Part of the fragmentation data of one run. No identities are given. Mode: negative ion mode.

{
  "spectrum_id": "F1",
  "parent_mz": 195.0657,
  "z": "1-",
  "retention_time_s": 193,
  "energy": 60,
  "mass": [59.012,61.987,81.033,82.037,103.919,116.049,123.044,135.044],
  "height": [7,3,100,5,13,4,8,3]
}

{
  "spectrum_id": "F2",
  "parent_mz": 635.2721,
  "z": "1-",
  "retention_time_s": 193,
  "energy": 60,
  "mass": [61.987,63.908,79.956,82.065,105.057,108.930,110.059,118.065,120.081,122.060,171.105,171.854,209.107,237.103,251.119,258.101],
  "height": [21,16,36,22,30,17,34,75,100,28,19,21,25,45,30,21]
}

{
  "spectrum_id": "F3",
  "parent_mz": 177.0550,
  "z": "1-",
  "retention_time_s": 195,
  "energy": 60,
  "mass": [58.886,60.414,65.038,70.683,92.342,107.128,113.386,133.065,152.268,169.676],
  "height": [16,16,19,22,100,21,19,41,19,21]
}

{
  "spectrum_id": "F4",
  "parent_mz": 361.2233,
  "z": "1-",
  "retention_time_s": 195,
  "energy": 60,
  "mass": [57.033,59.012,61.987,71.049,79.956,80.964,81.033,83.049,93.004,96.958,122.060,179.175],
  "height": [45,11,100,12,69,50,34,47,6,15,10,7]
}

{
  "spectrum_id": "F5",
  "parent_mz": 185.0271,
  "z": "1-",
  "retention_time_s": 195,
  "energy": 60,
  "mass": [79.956,121.065,185.027],
  "height": [100,11,5]
}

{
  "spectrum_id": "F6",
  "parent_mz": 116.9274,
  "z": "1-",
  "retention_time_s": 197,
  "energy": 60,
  "mass": [99.924,100.925,116.927],
  "height": [100,11,15]
}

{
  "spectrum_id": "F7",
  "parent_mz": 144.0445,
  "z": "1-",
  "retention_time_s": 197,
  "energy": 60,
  "mass": [116.049,117.053,144.044],
  "height": [71,7,100]
}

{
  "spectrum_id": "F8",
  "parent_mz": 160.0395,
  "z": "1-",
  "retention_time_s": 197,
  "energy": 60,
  "mass": [61.987,68.088,89.038,95.049,103.041,104.049,131.036,132.045,133.028,158.024,160.039],
  "height": [13,2,10,3,2,14,48,20,3,5,100]
}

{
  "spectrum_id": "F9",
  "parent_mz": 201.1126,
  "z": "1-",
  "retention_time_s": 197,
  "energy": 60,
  "mass": [57.033,59.012,63.906,96.082,104.935],
  "height": [100,23,14,15,14]
}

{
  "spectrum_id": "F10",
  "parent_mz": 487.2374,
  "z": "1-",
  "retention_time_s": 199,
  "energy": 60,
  "mass": [61.987,79.956,80.964],
  "height": [5,11,100]
}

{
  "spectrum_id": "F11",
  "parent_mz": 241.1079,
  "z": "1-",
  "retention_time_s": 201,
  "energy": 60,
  "mass": [59.012,61.987,81.033,83.049,103.919,109.065,135.080],
  "height": [100,5,5,19,26,9,19]
}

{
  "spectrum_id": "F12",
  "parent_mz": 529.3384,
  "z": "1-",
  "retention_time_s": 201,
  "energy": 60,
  "mass": [51.048,61.987,63.954,79.956,80.964,170.881,367.312,372.978,521.975],
  "height": [9,100,9,49,48,10,13,12,11]
}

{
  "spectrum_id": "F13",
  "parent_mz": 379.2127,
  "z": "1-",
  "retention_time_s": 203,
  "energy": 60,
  "mass": [57.033,61.987,68.974,69.033,79.956,80.964,107.049,189.144,244.056,272.048,287.108,351.950],
  "height": [21,100,16,16,61,61,15,15,16,15,16,15]
}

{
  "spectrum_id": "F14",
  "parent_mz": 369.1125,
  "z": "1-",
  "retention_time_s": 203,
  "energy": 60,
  "mass": [79.956,80.964,136.076,200.038],
  "height": [100,30,6,9]
}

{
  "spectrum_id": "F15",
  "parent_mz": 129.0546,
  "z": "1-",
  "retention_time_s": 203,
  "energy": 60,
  "mass": [70.546,79.864],
  "height": [100,85]
}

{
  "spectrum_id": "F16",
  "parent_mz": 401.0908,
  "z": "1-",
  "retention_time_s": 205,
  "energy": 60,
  "mass": [61.987,79.956,80.964,96.959,99.924,116.927,385.422],
  "height": [56,100,70,70,99,65,13]
}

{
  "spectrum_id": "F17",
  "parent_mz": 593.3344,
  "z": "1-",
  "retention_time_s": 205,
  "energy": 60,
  "mass": [57.050,59.012,61.987,79.956,80.964,94.065,96.080,100.852,106.065,120.081,122.097,124.076,134.096,348.914,386.025,438.113],
  "height": [5,100,28,11,13,35,8,7,12,50,14,41,29,8,8,7]
}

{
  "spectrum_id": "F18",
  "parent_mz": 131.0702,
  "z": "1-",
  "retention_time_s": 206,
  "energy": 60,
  "mass": [69.033,70.037,83.049,85.064],
  "height": [89,3,8,100]
}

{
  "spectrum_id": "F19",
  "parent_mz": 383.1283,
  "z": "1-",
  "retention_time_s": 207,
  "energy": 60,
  "mass": [61.987,79.956,80.964,95.036,109.052,118.065,124.076,146.181,269.190,303.192],
  "height": [17,50,100,4,6,4,13,3,3,4]
}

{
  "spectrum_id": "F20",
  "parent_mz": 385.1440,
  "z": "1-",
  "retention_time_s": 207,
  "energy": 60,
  "mass": [79.956,80.964,134.096],
  "height": [6,100,18]
}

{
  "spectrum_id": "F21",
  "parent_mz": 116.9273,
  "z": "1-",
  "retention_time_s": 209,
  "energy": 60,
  "mass": [99.924,100.925,116.927],
  "height": [100,8,17]
}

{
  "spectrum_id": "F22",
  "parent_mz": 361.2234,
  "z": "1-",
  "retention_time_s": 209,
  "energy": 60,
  "mass": [57.033,59.013,61.987,66.037,73.028,79.956,80.964,83.048,85.064,96.959,100.900,304.024],
  "height": [20,12,23,12,14,74,100,12,14,29,12,13]
}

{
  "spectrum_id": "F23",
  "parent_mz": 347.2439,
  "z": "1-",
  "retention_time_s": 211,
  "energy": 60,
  "mass": [57.033,58.005,59.012,61.987,79.956,80.964,87.962,96.959,109.064,241.038],
  "height": [26,13,22,76,100,83,13,34,16,18]
}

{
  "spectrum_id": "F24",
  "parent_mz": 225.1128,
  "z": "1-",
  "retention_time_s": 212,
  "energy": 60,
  "mass": [59.012,61.987,69.090,73.014,79.955,87.924,104.927,120.055,177.920,190.158],
  "height": [100,37,10,9,10,14,17,10,9,10]
}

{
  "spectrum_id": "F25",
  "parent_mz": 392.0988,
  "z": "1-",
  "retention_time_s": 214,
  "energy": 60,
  "mass": [61.987,79.956,80.964],
  "height": [100,8,12]
}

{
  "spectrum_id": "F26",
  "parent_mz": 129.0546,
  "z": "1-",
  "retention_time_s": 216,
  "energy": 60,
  "mass": [50.523,59.457,82.258,83.834,92.339],
  "height": [75,75,94,81,100]
}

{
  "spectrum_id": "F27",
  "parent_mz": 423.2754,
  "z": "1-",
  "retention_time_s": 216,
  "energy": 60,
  "mass": [59.012,61.987,78.906,79.956,80.964,96.959,137.996,372.194,416.172],
  "height": [100,58,6,39,59,29,7,8,8]
}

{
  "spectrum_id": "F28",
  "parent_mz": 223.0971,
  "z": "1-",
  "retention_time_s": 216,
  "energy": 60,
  "mass": [79.956,80.049,81.033,91.861,185.931,207.123,213.748],
  "height": [100,14,20,12,12,15,15]
}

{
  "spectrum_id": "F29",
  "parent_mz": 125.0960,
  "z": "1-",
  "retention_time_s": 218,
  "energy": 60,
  "mass": [52.255,57.033,57.135,85.812,92.341,92.345,96.030,103.994],
  "height": [59,63,67,71,100,90,65,59]
}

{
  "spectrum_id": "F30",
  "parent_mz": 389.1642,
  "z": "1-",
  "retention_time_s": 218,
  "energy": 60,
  "mass": [55.063,61.987,79.956,80.964,128.913,184.837,236.032],
  "height": [6,48,43,100,7,8,7]
}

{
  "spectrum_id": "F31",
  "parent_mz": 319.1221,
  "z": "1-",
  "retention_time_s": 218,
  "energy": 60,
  "mass": [59.012,73.010,79.956,80.964,96.959,200.086],
  "height": [3,5,22,100,13,3]
}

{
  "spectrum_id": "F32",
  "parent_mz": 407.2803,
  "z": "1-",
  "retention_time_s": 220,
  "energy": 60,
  "mass": [61.987,79.956,80.964,149.186,293.969,378.225],
  "height": [100,26,58,13,14,13]
}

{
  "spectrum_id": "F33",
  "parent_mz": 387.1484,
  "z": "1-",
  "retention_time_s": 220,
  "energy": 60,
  "mass": [54.940,57.033,79.956,80.964,82.997,96.959,167.791],
  "height": [5,5,100,37,6,12,6]
}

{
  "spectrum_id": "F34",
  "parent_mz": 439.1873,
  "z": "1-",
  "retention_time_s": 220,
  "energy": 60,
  "mass": [61.987,79.956,80.964,82.002,133.028,134.036,135.044,175.027,176.035,176.126],
  "height": [100,8,13,8,42,82,62,9,10,8]
}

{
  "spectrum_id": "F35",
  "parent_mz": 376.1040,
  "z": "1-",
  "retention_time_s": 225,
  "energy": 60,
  "mass": [61.987],
  "height": [100]
}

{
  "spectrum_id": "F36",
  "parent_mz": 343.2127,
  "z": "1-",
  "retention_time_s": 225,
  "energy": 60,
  "mass": [57.033,59.012,79.956,80.964,151.934,234.767,263.931,285.790],
  "height": [63,69,100,85,50,45,46,55]
}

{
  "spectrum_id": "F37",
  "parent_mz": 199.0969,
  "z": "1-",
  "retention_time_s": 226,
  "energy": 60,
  "mass": [50.944,51.630,58.649,60.448,61.987,65.667,67.592,74.658,92.339,92.344,163.676],
  "height": [31,34,34,39,100,41,34,37,46,79,43]
}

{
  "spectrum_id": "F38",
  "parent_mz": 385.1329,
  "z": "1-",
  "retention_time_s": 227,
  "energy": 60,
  "mass": [79.956,80.964],
  "height": [100,33]
}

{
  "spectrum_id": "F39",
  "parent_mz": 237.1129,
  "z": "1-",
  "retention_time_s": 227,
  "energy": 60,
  "mass": [56.785,61.746,70.633,92.342,100.363,104.084,112.101,224.554,230.498],
  "height": [68,68,71,99,74,97,76,100,81]
}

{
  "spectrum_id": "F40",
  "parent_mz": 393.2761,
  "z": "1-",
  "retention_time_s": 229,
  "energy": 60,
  "mass": [57.033,61.987,79.956,80.964],
  "height": [5,6,100,9]
}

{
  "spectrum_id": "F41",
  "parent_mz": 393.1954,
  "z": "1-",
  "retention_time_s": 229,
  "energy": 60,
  "mass": [61.987,79.956,80.964],
  "height": [7,100,11]
}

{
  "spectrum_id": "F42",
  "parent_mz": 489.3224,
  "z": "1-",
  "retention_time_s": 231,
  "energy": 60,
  "mass": [57.033,58.005,61.987,69.990,79.956,80.964,83.049,85.037,93.076],
  "height": [25,23,99,21,100,28,45,23,23]
}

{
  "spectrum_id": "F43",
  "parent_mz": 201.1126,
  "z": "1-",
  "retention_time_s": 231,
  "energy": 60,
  "mass": [55.668,59.234,63.159,63.504,77.231,84.967,92.345,139.112,163.563,193.265],
  "height": [13,14,16,13,14,17,100,22,15,15]
}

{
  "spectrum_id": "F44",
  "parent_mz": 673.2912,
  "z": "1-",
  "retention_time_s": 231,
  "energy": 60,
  "mass": [79.956,80.964,93.971,121.146,219.796,247.728,259.753,262.216,330.194,396.661,553.176,587.061],
  "height": [46,100,7,3,4,4,4,4,4,4,5,4]
}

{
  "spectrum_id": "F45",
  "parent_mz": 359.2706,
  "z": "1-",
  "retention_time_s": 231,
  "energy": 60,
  "mass": [58.028,60.914,61.987,79.956,81.033,93.033,95.049,247.880],
  "height": [54,49,100,72,79,90,79,53]
}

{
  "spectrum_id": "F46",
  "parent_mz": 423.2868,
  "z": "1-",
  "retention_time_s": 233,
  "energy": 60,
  "mass": [57.033,61.987,80.964,83.060,95.049,137.849,141.090,339.024],
  "height": [37,100,63,31,57,33,30,33]
}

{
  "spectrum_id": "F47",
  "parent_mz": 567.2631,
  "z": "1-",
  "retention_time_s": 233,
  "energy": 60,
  "mass": [61.987,79.956,80.964,95.951,96.959,502.894],
  "height": [28,56,9,21,100,5]
}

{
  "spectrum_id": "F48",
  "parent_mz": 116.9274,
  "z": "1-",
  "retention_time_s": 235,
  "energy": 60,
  "mass": [92.342,99.924,100.925,116.927],
  "height": [6,100,8,16]
}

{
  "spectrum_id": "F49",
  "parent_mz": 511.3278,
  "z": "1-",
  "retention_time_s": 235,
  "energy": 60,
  "mass": [55.026,61.987,67.972,112.056,223.809,230.277,260.150,264.939,276.842],
  "height": [34,100,37,57,43,46,41,43,41]
}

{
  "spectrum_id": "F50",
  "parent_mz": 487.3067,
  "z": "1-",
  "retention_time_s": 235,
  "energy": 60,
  "mass": [52.045,56.979,61.987,77.928,96.959,142.126,232.051],
  "height": [24,20,100,22,59,29,25]
}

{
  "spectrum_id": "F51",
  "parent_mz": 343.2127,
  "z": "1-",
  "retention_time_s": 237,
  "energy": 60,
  "mass": [55.013,61.909,118.858,189.772],
  "height": [80,73,88,100]
}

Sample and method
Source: Rattus norvegicus
MS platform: Thermo Q Exactive Orbitrap
Treatment: normal saline (control)
Health: healthy control
Material: feces
Sample: duration: 2 weeks; chromatography: Reversed phase; ACQUITY UPLC HSS T3 (100 x 2.1mm, 1.8um); concentration: 0.90%
Study: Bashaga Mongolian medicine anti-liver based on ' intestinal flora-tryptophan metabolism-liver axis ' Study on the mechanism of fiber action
